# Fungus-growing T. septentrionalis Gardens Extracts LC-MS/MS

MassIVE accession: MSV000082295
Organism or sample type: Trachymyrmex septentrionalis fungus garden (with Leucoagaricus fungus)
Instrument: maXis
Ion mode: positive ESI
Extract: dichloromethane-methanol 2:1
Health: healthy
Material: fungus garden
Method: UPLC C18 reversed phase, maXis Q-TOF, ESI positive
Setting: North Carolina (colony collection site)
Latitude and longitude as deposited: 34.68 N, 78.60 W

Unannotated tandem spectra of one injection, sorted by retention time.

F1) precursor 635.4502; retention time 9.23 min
very strong: m/z 633.448
strong: m/z 523.343,522.327,521.305,411.205,209.119,135.080
medium: m/z 632.691,578.373,505.346,409.172,329.127,225.092,181.120

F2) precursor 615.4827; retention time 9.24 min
very strong: m/z 177.093
strong: m/z 337.254,337.213,241.062,193.118
medium: m/z 309.225,223.082,223.047,197.094,197.075,195.062,177.126,170.050,169.056

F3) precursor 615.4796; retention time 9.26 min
very strong: m/z 241.071,223.055,195.065,193.120,177.087
strong: m/z 337.223,197.072,169.048,151.068
medium: m/z 309.213,198.082,180.020,179.073,170.059

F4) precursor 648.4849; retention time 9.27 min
very strong: m/z 378.224,322.159,304.152,286.137,276.159,190.121
strong: m/z 645.545,462.276,406.223,351.170,245.121,221.108,188.125,177.093

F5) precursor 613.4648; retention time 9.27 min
very strong: m/z 223.062,221.043,195.063,179.035
strong: m/z 241.076,239.054,169.045,151.072
medium: m/z 222.046,203.154,169.088,151.046,149.057,123.078

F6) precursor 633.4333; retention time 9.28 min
very strong: m/z 633.442
medium: m/z 631.489,522.300,521.312,521.274,447.356,412.231,409.195,388.105,318.252,211.103,211.084,133.103,111.120

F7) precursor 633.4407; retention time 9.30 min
very strong: m/z 633.437
strong: m/z 211.095
medium: m/z 522.304,521.296,469.206,409.182,109.077
weak: m/z 631.485,585.507,577.344,326.146,223.066,190.147,169.089

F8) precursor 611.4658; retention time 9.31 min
very strong: m/z 423.366
strong: m/z 424.357
medium: m/z 411.368,405.356,328.268,291.156,286.219,271.198,191.181,183.117,161.127,152.126,133.107,96.090

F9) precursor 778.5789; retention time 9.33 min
very strong: m/z 778.583
medium: m/z 184.072
weak: m/z 758.586,506.319,355.074,337.184,283.189,216.110,206.017,184.116,183.080,164.011,149.058,109.110

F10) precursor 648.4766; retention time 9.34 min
very strong: m/z 286.142
strong: m/z 588.424,536.358,535.323,490.364,378.231,304.153,294.140,229.071,211.078,190.125
medium: m/z 305.156,287.154,176.113

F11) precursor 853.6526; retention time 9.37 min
very strong: m/z 352.171,334.160
strong: m/z 853.655,316.156,307.174,306.169
medium: m/z 507.312,415.177,351.177,239.231,217.107,201.034,135.118,125.071

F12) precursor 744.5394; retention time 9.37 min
very strong: m/z 742.535,632.437,261.150,203.183,184.077
strong: m/z 742.486,633.430,615.349,460.260,439.342,322.137,251.104,147.069,111.084

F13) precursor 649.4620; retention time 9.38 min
very strong: m/z 649.467
strong: m/z 647.462
medium: m/z 646.613,538.349,537.352,537.325,535.342,313.097,304.151,282.173,261.194,213.076,137.136,108.023

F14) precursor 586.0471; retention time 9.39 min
very strong: m/z 558.007
strong: m/z 586.053
medium: m/z 559.010,494.015,476.004,455.991,413.978,393.963,391.974,334.926,288.988,229.178,191.956,139.115

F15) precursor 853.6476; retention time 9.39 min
very strong: m/z 334.167
strong: m/z 853.650,352.177,335.177
medium: m/z 851.817,510.303,464.312,431.170,353.181,338.277,306.151,295.113,288.154,208.091

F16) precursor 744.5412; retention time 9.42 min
very strong: m/z 742.525,684.519,308.155,184.068
strong: m/z 742.454,685.515,682.490,573.377,401.974,362.106,290.136,263.245,251.088,167.064

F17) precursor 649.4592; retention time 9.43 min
very strong: m/z 649.455
strong: m/z 647.453
medium: m/z 647.493,589.464,589.413,537.337,535.304,477.310,425.202,423.195,305.165,251.134,213.070,193.046

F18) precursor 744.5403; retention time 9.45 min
very strong: m/z 684.520
strong: m/z 742.535,742.495,632.419,572.389,308.157
medium: m/z 573.417,332.143,309.147,306.144,305.203,305.162,262.149,244.124

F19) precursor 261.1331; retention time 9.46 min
very strong: m/z 261.130
medium: m/z 219.211,219.116,202.105
weak: m/z 123.119

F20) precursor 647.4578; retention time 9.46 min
very strong: m/z 211.059
strong: m/z 587.443,536.329,535.330,475.300,363.191
medium: m/z 406.234,303.163,222.157,194.123,193.114,193.054,165.061,135.117

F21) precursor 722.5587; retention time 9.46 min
very strong: m/z 308.150
strong: m/z 262.142,244.133
medium: m/z 440.240,308.102,291.145,290.139,280.159,272.130,263.146,260.150,223.083,216.146,162.060

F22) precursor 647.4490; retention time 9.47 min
very strong: m/z 647.446
strong: m/z 535.326,475.302,363.185,211.069
medium: m/z 589.416,587.431,535.360,476.292,474.330,423.209,364.180,212.069,195.071

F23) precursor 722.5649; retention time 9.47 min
very strong: m/z 308.148
strong: m/z 251.092
medium: m/z 310.164,309.150,308.229,306.138,290.139,280.156,262.132,248.131,246.142,244.135,234.155,216.131

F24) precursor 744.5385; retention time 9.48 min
very strong: m/z 744.539
strong: m/z 251.092
medium: m/z 742.523,685.537,685.514,684.516,682.488,633.391,632.414,572.394,308.145,290.133,223.105,217.129

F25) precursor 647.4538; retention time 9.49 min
very strong: m/z 647.448
strong: m/z 226.113
medium: m/z 613.361,587.393,569.277,535.290,476.384,475.383,475.289,445.334,350.165,225.099,199.958,185.154

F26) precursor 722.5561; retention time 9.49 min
very strong: m/z 308.149
strong: m/z 288.126,262.145,251.093,244.140
medium: m/z 309.151,290.139,280.153,272.128,245.131,235.137,218.149,216.141,207.143

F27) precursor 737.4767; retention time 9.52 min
very strong: m/z 576.421,575.435,308.156,297.135
strong: m/z 735.506,735.460,734.585,575.480,423.366,391.289,341.260,313.186,290.132,262.154

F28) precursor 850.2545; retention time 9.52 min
very strong: m/z 355.074
strong: m/z 371.107,360.026,356.087,299.071,223.070,217.104
medium: m/z 848.571,846.626,429.096,359.026,293.105,267.000,223.056

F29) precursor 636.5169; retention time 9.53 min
very strong: m/z 264.126
strong: m/z 262.113,220.099,192.145,190.134
medium: m/z 280.083,266.134,264.075,262.077,236.126,216.099,188.116,163.112,107.054

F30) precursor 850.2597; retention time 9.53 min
very strong: m/z 217.108
strong: m/z 356.070,300.065
medium: m/z 847.566,445.284,438.277,359.036,355.066,341.023,268.032,218.095,215.124,207.041,203.121

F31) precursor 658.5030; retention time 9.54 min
very strong: m/z 656.509,546.400,546.365
strong: m/z 656.418,544.388,434.262,432.257
medium: m/z 548.415,547.412,547.366,545.347,545.315,435.256,432.204

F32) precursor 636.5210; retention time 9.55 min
very strong: m/z 264.117
strong: m/z 262.104,236.122,220.092,192.134,190.114
medium: m/z 310.301,265.128,234.108,218.109,216.098,164.111,163.118,150.086

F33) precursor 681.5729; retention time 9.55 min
very strong: m/z 282.278
strong: m/z 666.639,300.290,265.249,264.275
medium: m/z 630.602,301.289,270.269,264.123,262.111,217.106,192.135,163.158,149.138

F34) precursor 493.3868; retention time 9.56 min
very strong: m/z 493.393,381.262
strong: m/z 269.132
medium: m/z 382.289,382.245,363.806,318.814,318.773,290.784,276.815,270.138,191.883,135.048,110.063

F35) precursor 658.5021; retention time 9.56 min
very strong: m/z 658.512
strong: m/z 546.380
medium: m/z 656.490,434.274
weak: m/z 656.546,549.381,547.424,547.385,547.326,544.345,435.249,416.253,184.132,109.065

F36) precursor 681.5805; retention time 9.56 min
very strong: m/z 666.644,282.280,264.272,264.125
strong: m/z 301.293,300.292,282.257,149.131,95.080
medium: m/z 667.607,648.630,151.152,137.128,121.104

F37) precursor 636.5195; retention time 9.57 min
very strong: m/z 264.117
strong: m/z 236.126,192.138
medium: m/z 265.119,237.143,237.106,218.112,193.142,191.123,191.104,190.117,168.102,163.109,107.054

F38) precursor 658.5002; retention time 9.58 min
very strong: m/z 658.503
strong: m/z 546.378
medium: m/z 547.365,434.250
weak: m/z 656.530,549.355,547.428,488.295,435.250,435.215,416.228,314.990,264.126,209.136

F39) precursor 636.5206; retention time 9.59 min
very strong: m/z 264.127
strong: m/z 190.128
medium: m/z 265.139,236.128,220.136,220.101,219.138,218.124,208.148,193.149,192.144,191.121,163.103,150.098

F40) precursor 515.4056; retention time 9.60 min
very strong: m/z 515.404
strong: m/z 483.374
medium: m/z 484.360
weak: m/z 485.400,484.310,483.188,482.302,361.359,290.783,289.785,239.171,183.101,159.123,152.992

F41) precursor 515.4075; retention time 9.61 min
very strong: m/z 515.402,483.390
medium: m/z 484.391
weak: m/z 485.361,484.501,483.529,483.262,411.185,369.245,307.158,245.207,233.223,209.142,200.129

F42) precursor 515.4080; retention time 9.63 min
very strong: m/z 483.396,483.352
strong: m/z 484.375
medium: m/z 492.985,485.417,484.424,483.271,451.890,323.008,181.065,175.154,162.081,153.010,96.064

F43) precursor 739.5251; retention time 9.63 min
very strong: m/z 600.520,599.511,576.431,575.448,167.151
strong: m/z 737.554,737.503,737.458,736.594,599.467,577.452,295.072,263.247,243.174

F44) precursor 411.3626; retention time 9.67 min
very strong: m/z 175.125,163.122,161.095,149.088,135.114,131.099,123.111,121.097
strong: m/z 163.176,163.149,137.128,109.071,105.079,95.080

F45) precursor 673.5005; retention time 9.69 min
very strong: m/z 177.091
strong: m/z 337.238,193.121
medium: m/z 497.396,425.318,265.180,178.092,178.067
weak: m/z 670.477,576.534,575.507,498.393,353.266,266.164

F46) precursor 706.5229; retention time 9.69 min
very strong: m/z 706.529,177.087
strong: m/z 438.278,337.240
medium: m/z 604.470,594.394,551.386,548.400,265.179,237.133,193.122,184.076,159.070,156.033

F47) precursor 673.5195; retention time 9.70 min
very strong: m/z 177.088
strong: m/z 337.233,193.121
medium: m/z 575.503,498.377,497.379,338.239,266.178,265.177,178.091
weak: m/z 671.502,425.329,209.151,137.129

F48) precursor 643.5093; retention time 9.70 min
very strong: m/z 177.090
strong: m/z 337.239,193.121
medium: m/z 497.392,411.370,353.270,338.242,235.170,209.151,194.121,178.090
weak: m/z 339.239,325.187,129.062

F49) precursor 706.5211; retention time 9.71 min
very strong: m/z 706.525
strong: m/z 436.257,337.231,265.181,178.086
medium: m/z 604.464,589.513,549.395,438.291,423.373,376.234,260.142,218.120,177.092

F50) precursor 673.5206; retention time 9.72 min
very strong: m/z 177.090
strong: m/z 337.235
medium: m/z 576.499,575.490,498.366,497.375,425.322,339.242,338.239,266.169,265.175,193.124,178.091,125.099

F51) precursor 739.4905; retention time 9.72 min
very strong: m/z 739.496
medium: m/z 737.468,701.440,623.375,600.520,599.517,567.317,511.280,338.295,295.084,256.121,203.075,178.144,121.099

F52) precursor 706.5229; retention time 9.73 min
very strong: m/z 706.531
medium: m/z 704.464,703.432,595.408,594.402,550.402,437.348,418.267,363.208,362.199,290.215,191.163,159.115,95.088

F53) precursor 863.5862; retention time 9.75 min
very strong: m/z 863.590
strong: m/z 861.592,597.476,311.110
medium: m/z 803.566,762.357,575.468,473.278,405.210,395.233,365.165,227.136,167.070,129.064

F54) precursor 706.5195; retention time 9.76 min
very strong: m/z 594.401,550.401,437.352
strong: m/z 595.395,494.359,436.277,407.365,344.189,262.155,227.146,201.095,177.091,124.122,114.049

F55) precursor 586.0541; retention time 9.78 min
very strong: m/z 530.372,474.313
strong: m/z 531.364,418.252
medium: m/z 559.001,558.025,532.365,531.438,530.305,475.311,475.246,367.094,362.169,124.080

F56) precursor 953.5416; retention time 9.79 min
very strong: m/z 675.348,619.286,563.235
strong: m/z 731.405,676.343,620.298,564.224,163.112
medium: m/z 732.415,730.322,620.344,415.183,231.105,205.122

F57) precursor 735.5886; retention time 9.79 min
very strong: m/z 391.263
strong: m/z 652.536,522.393,521.392,409.270,392.273
medium: m/z 651.552,428.307,410.280,297.147,279.135,253.149,233.126,163.106

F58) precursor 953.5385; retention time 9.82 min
very strong: m/z 619.292,563.236
strong: m/z 731.430,676.350,675.355,620.286,564.226,415.176
medium: m/z 732.417,729.284,712.293,205.130,149.138,149.061

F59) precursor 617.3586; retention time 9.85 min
very strong: m/z 219.175
strong: m/z 540.001,259.167,220.172
medium: m/z 569.302,558.010,477.754,455.998,351.130,336.122,335.102,289.132,220.151,203.153

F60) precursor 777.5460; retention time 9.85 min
very strong: m/z 777.553
strong: m/z 775.519,717.530,285.039,267.094
medium: m/z 775.561,665.448,663.387,492.291,288.182,268.085,222.089,221.085,169.109

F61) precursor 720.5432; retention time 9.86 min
very strong: m/z 720.551,452.305
strong: m/z 608.409,564.423
medium: m/z 599.536,496.274,453.329,453.289,392.291,281.171,280.154,252.126,234.145,192.108

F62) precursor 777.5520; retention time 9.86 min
very strong: m/z 775.552,267.090
strong: m/z 717.514,392.280,355.075,342.159,285.100,269.135,265.081,263.079,249.073,133.112
medium: m/z 348.164,180.055

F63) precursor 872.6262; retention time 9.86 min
very strong: m/z 872.618
strong: m/z 870.592
medium: m/z 857.775,812.622,810.554,760.512,725.876,720.602,462.251,363.160,326.163,233.235,219.094,137.131

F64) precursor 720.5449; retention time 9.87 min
very strong: m/z 720.547
strong: m/z 608.420,278.134
medium: m/z 717.450,609.415,548.387,496.291,452.294,436.264,410.296,390.262,372.246,324.146,175.151

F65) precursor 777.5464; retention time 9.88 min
very strong: m/z 777.553
strong: m/z 775.548
medium: m/z 674.323,608.348,605.417,391.255,297.129,285.096,269.097,267.091,259.152,249.082,240.987,184.078

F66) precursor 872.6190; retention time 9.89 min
very strong: m/z 872.620
medium: m/z 870.624,812.604,700.469,362.166
weak: m/z 870.560,754.569,617.404,602.518,593.278,479.211,363.176,342.110,120.086

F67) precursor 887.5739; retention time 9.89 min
very strong: m/z 609.273
strong: m/z 591.276
medium: m/z 885.637,717.427,611.288,610.263,608.272,592.258,591.242,579.260,549.252,273.205,229.988,219.173

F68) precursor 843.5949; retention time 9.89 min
very strong: m/z 843.604
strong: m/z 783.581,761.596,619.288,564.220,563.229
medium: m/z 839.548,784.611,580.249,565.186,436.296,415.176,159.976,107.089

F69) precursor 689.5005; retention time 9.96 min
very strong: m/z 577.390,577.361
strong: m/z 687.717,687.431,686.767,603.400,579.386,578.403,578.368,577.442,465.259,465.218,423.359,233.195

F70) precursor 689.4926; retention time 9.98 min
very strong: m/z 577.374
strong: m/z 578.380,465.243
medium: m/z 617.475,589.534,580.398,579.383,555.783,379.267,313.175,240.069,167.983,149.064,95.075

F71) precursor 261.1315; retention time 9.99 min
very strong: m/z 261.133
medium: m/z 228.887,210.884,206.162,204.870,203.083,199.893,184.110,157.804,132.981

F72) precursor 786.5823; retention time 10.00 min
very strong: m/z 786.591
strong: m/z 184.078
medium: m/z 784.600,784.113,783.558,675.451,674.500,674.428,640.942,526.238,337.168,239.228,150.058,141.039

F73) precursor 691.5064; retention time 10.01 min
very strong: m/z 691.514
strong: m/z 689.501,579.388
medium: m/z 689.470,580.389,577.382,467.236,449.263,353.145
weak: m/z 581.388,580.347,467.295,207.108,147.124

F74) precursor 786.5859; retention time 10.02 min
very strong: m/z 786.583
medium: m/z 784.563,674.458,184.072
weak: m/z 783.584,676.462,675.454,673.454,672.442,668.582,562.323,406.240,349.268,111.014

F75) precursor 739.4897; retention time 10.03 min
very strong: m/z 739.491
medium: m/z 736.609,600.500
weak: m/z 599.490,587.459,411.351,372.286,369.038,353.192,331.027,306.276,290.112,242.127,121.108

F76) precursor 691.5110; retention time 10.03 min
very strong: m/z 691.512
strong: m/z 689.498,579.392
medium: m/z 580.395,578.380,577.372,467.264,465.251
weak: m/z 581.400,575.505,467.200,466.269,449.258,209.084

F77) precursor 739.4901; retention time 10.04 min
very strong: m/z 739.492
medium: m/z 600.529,599.501,411.278,392.284,109.101
weak: m/z 522.414,392.248,391.241,299.060,205.119,162.977,161.012,133.100

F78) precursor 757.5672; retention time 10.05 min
very strong: m/z 757.575
medium: m/z 645.443,515.382,431.248
weak: m/z 691.523,646.451,545.366,543.379,533.317,516.382,432.236,195.007,184.069,126.100

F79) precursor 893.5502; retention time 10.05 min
very strong: m/z 539.238
strong: m/z 540.243
medium: m/z 893.551,615.247,583.226,541.241
weak: m/z 616.262,542.239,539.109,538.232,361.143,315.232,246.230,211.045

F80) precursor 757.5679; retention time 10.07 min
very strong: m/z 757.570
medium: m/z 755.554,645.448,544.359,515.388,306.205,298.140,239.117,184.076,174.994,99.121
weak: m/z 691.498,432.251,273.087

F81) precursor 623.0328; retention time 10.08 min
very strong: m/z 623.032,540.003
strong: m/z 558.010,477.987
medium: m/z 541.008,475.992,455.982,415.976,413.975,393.973,352.949,351.948,331.955,269.938

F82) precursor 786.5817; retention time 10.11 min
very strong: m/z 786.576,184.073
strong: m/z 784.562
medium: m/z 784.114,678.459,674.451,673.432,672.440,622.018,588.091,297.096,279.084,171.033,119.079

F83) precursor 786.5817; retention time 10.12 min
very strong: m/z 184.076
strong: m/z 784.570
medium: m/z 784.477,719.694,678.458,674.455,672.470,623.023,544.314,367.202,343.161,299.101,233.192,199.105

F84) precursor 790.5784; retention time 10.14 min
very strong: m/z 790.573
medium: m/z 788.613,787.573,786.586,719.566,589.417,495.382,464.263,445.289,443.303,279.088,225.151,210.013,184.072

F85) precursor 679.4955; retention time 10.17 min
very strong: m/z 679.500,647.471
strong: m/z 677.404,648.473,225.107
medium: m/z 677.598,677.502,676.595,676.527,649.463,357.010,304.116,248.120,217.193

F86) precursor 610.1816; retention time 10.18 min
very strong: m/z 355.069,239.097
strong: m/z 400.990,356.069,299.062,285.008,281.053,266.996,225.044,167.055,149.047
medium: m/z 287.005,286.003,147.069

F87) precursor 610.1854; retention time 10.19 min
very strong: m/z 355.073,285.015
strong: m/z 400.992,357.073,299.068,281.063,239.097,221.090,167.055,149.045
medium: m/z 358.063,356.079,356.037,267.003

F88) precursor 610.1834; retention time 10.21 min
very strong: m/z 355.073,299.057,285.000,239.097
strong: m/z 418.996,415.030,400.974,356.066,301.064,281.052,266.995,221.081,167.053,149.045

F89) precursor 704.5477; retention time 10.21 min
very strong: m/z 462.276,350.157,322.164,286.139
strong: m/z 592.422,434.283,323.166,304.150,287.144,245.119,190.121
medium: m/z 463.279,258.150,148.115

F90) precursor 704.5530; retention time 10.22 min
very strong: m/z 434.283,350.163,322.166,286.140
strong: m/z 591.380,462.282,304.147,276.145,263.128,245.122
medium: m/z 435.295,287.135,240.135,149.130

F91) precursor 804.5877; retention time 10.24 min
very strong: m/z 804.596
strong: m/z 146.982
medium: m/z 802.672,802.538,800.626,733.690,728.913,692.479,688.660,664.544,621.510,388.172,301.070,244.063
